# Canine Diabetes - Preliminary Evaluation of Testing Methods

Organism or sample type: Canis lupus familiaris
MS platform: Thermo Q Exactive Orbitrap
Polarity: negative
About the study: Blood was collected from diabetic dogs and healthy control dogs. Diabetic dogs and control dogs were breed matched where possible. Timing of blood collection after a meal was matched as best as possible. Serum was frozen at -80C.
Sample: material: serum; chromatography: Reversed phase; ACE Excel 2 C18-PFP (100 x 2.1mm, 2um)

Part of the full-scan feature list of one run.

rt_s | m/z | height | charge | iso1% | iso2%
511 | 170.833 | 1.0e5 | - | - | -
512 | 184.098 | 2.2e5 | 1 | 14 | -
512 | 170.871 | 2.1e5 | - | - | -
512 | 243.033 | 1.4e5 | 1 | 13 | -
512 | 172.868 | 1.3e5 | - | - | -
512 | 126.881 | 1.2e5 | - | - | -
512 | 215.033 | 2.5e5 | - | - | -
512 | 217.030 | 9.3e4 | - | - | -
512 | 361.223 | 1.4e5 | - | - | -
512 | 221.963 | 1.0e5 | - | - | -
512 | 244.065 | 7.6e4 | 1 | 14 | -
512 | 300.098 | 3.6e5 | 1 | 17 | -
513 | 212.002 | 4.6e5 | 1 | 9 | 5
513 | 107.050 | 2.9e5 | 1 | 9 | -
513 | 219.027 | 1.1e5 | 1 | 10 | -
514 | 195.064 | 5.9e5 | 1 | 9 | -
514 | 257.034 | 1.6e5 | 1 | 19 | -
514 | 318.102 | 9.0e4 | 1 | 18 | -
514 | 263.051 | 8.8e4 | - | - | -
514 | 175.097 | 2.7e5 | 1 | 10 | -
514 | 237.044 | 6.6e5 | 1 | 11 | 33
514 | 89.024 | 3.2e5 | - | - | -
514 | 305.031 | 8.7e4 | 1 | 14 | 32
516 | 232.028 | 1.8e5 | 1 | 10 | 6
516 | 249.088 | 6.7e5 | 1 | 13 | 2
516 | 336.072 | 1.1e5 | 1 | 19 | -
517 | 309.102 | 8.0e4 | 1 | 19 | -
517 | 175.959 | 1.8e5 | - | - | -
518 | 186.114 | 2.7e5 | - | - | -
518 | 158.979 | 1.9e5 | - | - | -
518 | 277.033 | 7.8e4 | 1 | 16 | -
518 | 164.927 | 6.0e5 | - | - | -
518 | 361.223 | 2.3e5 | 1 | 22 | -
519 | 344.081 | 8.7e4 | 1 | 16 | -
519 | 166.924 | 2.0e5 | - | - | -
520 | 254.994 | 2.7e5 | 1 | 9 | 4
520 | 107.049 | 1.2e5 | - | - | -
520 | 248.096 | 8.5e4 | 1 | 11 | -
520 | 316.965 | 7.8e4 | 1 | 11 | -
520 | 260.054 | 7.8e4 | - | - | -
521 | 346.096 | 1.3e5 | 1 | 15 | -
522 | 236.093 | 1.2e5 | 1 | 14 | -
522 | 194.082 | 9.6e4 | - | - | -
522 | 255.070 | 8.4e4 | 1 | 13 | -
522 | 361.223 | 5.8e5 | 1 | 18 | 4
522 | 375.141 | 1.4e5 | 1 | 21 | -
522 | 397.123 | 7.7e4 | 1 | 18 | -
523 | 428.092 | 1.0e5 | 1 | 24 | -
523 | 190.051 | 9.3e4 | 1 | 17 | -
524 | 217.108 | 2.0e5 | 1 | 11 | -
524 | 157.087 | 1.8e5 | 1 | 9 | -
524 | 261.134 | 7.6e4 | - | - | -
524 | 233.043 | 3.8e5 | 1 | 12 | -
524 | 248.096 | 9.4e4 | 1 | 14 | -
524 | 147.045 | 9.3e4 | - | - | -
524 | 223.014 | 9.3e4 | - | - | -
524 | 295.013 | 9.0e4 | 1 | 17 | -
525 | 178.949 | 1.1e5 | - | - | -
525 | 127.076 | 8.5e4 | - | - | -
525 | 239.054 | 8.0e4 | - | - | -
525 | 228.994 | 7.9e4 | - | - | -
526 | 269.010 | 2.9e5 | 1 | 10 | 4
526 | 182.989 | 2.8e5 | - | - | -
526 | 274.070 | 2.7e5 | 1 | 15 | -
526 | 197.022 | 8.6e4 | - | - | -
527 | 530.279 | 1.7e5 | 1 | 31 | 8
527 | 254.101 | 7.9e4 | - | - | -
527 | 279.044 | 1.7e5 | 1 | 17 | -
527 | 264.087 | 9.4e4 | 1 | 13 | -
529 | 93.007 | 9.4e4 | - | - | -
529 | 322.133 | 9.0e4 | - | - | -
531 | 200.129 | 2.7e5 | 1 | 11 | -
532 | 207.012 | 1.4e5 | 1 | 15 | -
532 | 299.065 | 1.1e5 | 1 | 15 | -
532 | 201.113 | 9.1e4 | 1 | 12 | -
533 | 374.128 | 5.1e5 | 1 | 17 | 4
533 | 135.045 | 1.9e5 | - | - | -
533 | 261.134 | 4.4e5 | 1 | 14 | -
533 | 280.993 | 1.1e5 | 1 | 11 | 90
533 | 159.103 | 8.9e4 | - | - | -
533 | 138.056 | 1.3e5 | 1 | 7 | -
533 | 189.113 | 7.9e4 | 1 | 10 | -
534 | 175.097 | 1.8e5 | 1 | 10 | -
534 | 246.088 | 7.8e4 | 1 | 11 | -
535 | 361.223 | 2.3e5 | 1 | 18 | -
536 | 163.040 | 1.8e5 | - | - | -
536 | 332.117 | 9.2e4 | 1 | 21 | -
536 | 159.066 | 3.6e5 | 1 | 7 | -
536 | 115.076 | 3.2e5 | 1 | 8 | -
536 | 232.915 | 1.1e5 | - | - | -
537 | 274.075 | 8.9e4 | 1 | 13 | -
537 | 245.139 | 1.0e5 | - | - | -
539 | 189.113 | 8.6e4 | 1 | 9 | -
540 | 231.124 | 1.6e5 | 1 | 11 | -
540 | 242.943 | 5.8e5 | - | - | -
540 | 310.931 | 1.3e5 | - | - | -
541 | 361.223 | 6.9e5 | 1 | 20 | 3
543 | 203.129 | 2.8e5 | 1 | 11 | -
543 | 173.082 | 1.0e5 | 1 | 10 | -
543 | 170.944 | 8.7e4 | - | - | -
543 | 308.117 | 8.6e4 | 1 | 11 | -
543 | 312.046 | 8.0e4 | 1 | 15 | -
544 | 244.059 | 5.3e5 | 1 | 12 | -
544 | 306.030 | 1.3e5 | 1 | 13 | -
544 | 234.030 | 1.2e5 | 1 | 11 | 35
544 | 199.097 | 1.2e5 | 1 | 10 | -
544 | 219.114 | 1.2e5 | 1 | 12 | -
544 | 224.093 | 9.7e4 | 1 | 14 | -
546 | 334.133 | 2.2e5 | 1 | 18 | -
546 | 145.087 | 1.8e5 | 1 | 8 | -
546 | 273.171 | 8.6e4 | 1 | 15 | -
548 | 186.113 | 1.2e5 | 1 | 10 | -
549 | 231.077 | 4.2e5 | 1 | 13 | -
549 | 212.002 | 3.0e5 | 1 | 9 | 4
550 | 333.156 | 3.1e5 | 1 | 16 | -
550 | 203.129 | 1.2e5 | 1 | 12 | -
550 | 164.035 | 4.9e5 | 1 | 9 | -
550 | 541.265 | 9.2e4 | 1 | 31 | -
551 | 241.108 | 2.1e5 | 1 | 12 | -
552 | 313.081 | 2.0e5 | 1 | 13 | -
552 | 92.025 | 1.7e5 | - | - | -
552 | 93.008 | 9.4e4 | - | - | -
552 | 200.129 | 3.7e5 | 1 | 11 | -
553 | 418.138 | 1.2e5 | 1 | 24 | -
553 | 514.284 | 5.5e5 | 1 | 33 | 9
553 | 308.021 | 2.6e5 | 1 | 13 | 5
553 | 243.124 | 2.5e5 | 1 | 12 | -
553 | 271.050 | 2.4e5 | - | - | -
553 | 277.067 | 1.5e5 | 1 | 11 | -
554 | 237.040 | 1.0e5 | 1 | 9 | -
554 | 347.124 | 1.0e5 | 1 | 18 | -
554 | 159.103 | 7.7e4 | - | - | -
554 | 262.026 | 1.5e5 | 1 | 13 | 31
554 | 334.024 | 1.6e5 | 1 | 19 | -
554 | 340.041 | 9.3e4 | 1 | 14 | -
555 | 512.269 | 2.5e5 | 1 | 35 | -
555 | 197.963 | 9.1e4 | - | - | -
555 | 186.113 | 1.5e5 | - | - | -
556 | 273.171 | 1.9e5 | - | - | -
556 | 344.654 | 9.5e4 | 1 | 14 | -
556 | 220.098 | 2.4e5 | 1 | 13 | -
557 | 213.074 | 1.2e5 | - | - | -
558 | 193.035 | 1.3e5 | 1 | 8 | -
559 | 259.119 | 8.4e4 | 1 | 17 | -
560 | 530.279 | 1.9e5 | 1 | 29 | 9
560 | 200.129 | 8.1e4 | 1 | 13 | -
561 | 218.086 | 2.7e5 | 1 | 11 | 5
562 | 273.171 | 1.3e5 | 1 | 17 | -
562 | 243.124 | 9.8e4 | 1 | 16 | -
563 | 88.988 | 4.3e5 | - | - | -
563 | 200.093 | 1.8e5 | 1 | 10 | -
563 | 119.050 | 9.1e4 | - | - | -
563 | 229.017 | 8.5e4 | - | - | -
563 | 389.091 | 5.0e5 | 1 | 19 | -
564 | 196.007 | 6.1e5 | 1 | 9 | 6
564 | 332.117 | 1.3e5 | 1 | 17 | -
564 | 514.284 | 5.9e5 | 1 | 28 | 7
565 | 93.007 | 9.2e4 | - | - | -
566 | 510.253 | 8.8e4 | 1 | 28 | -
566 | 193.035 | 2.2e5 | 1 | 8 | -
567 | 214.145 | 4.2e5 | 1 | 11 | -
568 | 182.988 | 4.9e5 | 1 | 3 | -
568 | 228.994 | 1.3e5 | - | - | -
568 | 343.212 | 2.5e5 | - | - | -
568 | 273.171 | 1.5e5 | 1 | 15 | -
570 | 227.092 | 2.5e5 | 1 | 14 | -
570 | 411.239 | 1.1e5 | 1 | 27 | -
571 | 385.162 | 6.6e5 | 1 | 20 | 4
572 | 676.337 | 1.8e5 | 1 | 38 | 13
572 | 201.023 | 5.1e5 | 1 | 9 | 5
572 | 88.988 | 2.4e5 | - | - | -
572 | 104.954 | 1.9e5 | - | - | -
572 | 335.023 | 8.8e4 | - | - | -
573 | 121.030 | 2.5e5 | 1 | 6 | -
573 | 530.279 | 8.4e4 | 1 | 27 | -
574 | 289.015 | 1.3e5 | 1 | 13 | -
574 | 212.093 | 2.7e5 | 1 | 11 | -
575 | 199.098 | 3.5e5 | 1 | 11 | -
575 | 243.124 | 2.2e5 | 1 | 13 | -
575 | 157.087 | 1.3e5 | 1 | 9 | -
575 | 93.007 | 9.3e4 | - | - | -
575 | 512.269 | 1.8e5 | 1 | 28 | -
575 | 514.284 | 2.4e5 | 1 | 31 | 8
575 | 441.177 | 2.2e5 | 1 | 26 | 5
577 | 273.171 | 1.2e5 | 1 | 16 | -
577 | 227.002 | 8.6e4 | - | - | -
578 | 180.900 | 1.1e5 | - | - | -
578 | 194.046 | 4.3e5 | 1 | 11 | -
578 | 343.212 | 1.2e5 | 1 | 18 | -
579 | 179.071 | 8.0e4 | 1 | 10 | -
580 | 199.007 | 1.2e5 | 1 | 10 | -
580 | 129.976 | 1.4e5 | - | - | -
580 | 93.007 | 9.1e4 | - | - | -
581 | 199.097 | 1.9e5 | 1 | 12 | -
581 | 248.960 | 1.9e5 | - | - | -
581 | 167.129 | 1.3e5 | - | - | -
581 | 93.007 | 9.1e4 | - | - | -
582 | 159.103 | 4.2e5 | 1 | 10 | -
582 | 237.113 | 1.6e5 | 1 | 12 | -
582 | 189.113 | 9.2e4 | 1 | 11 | -
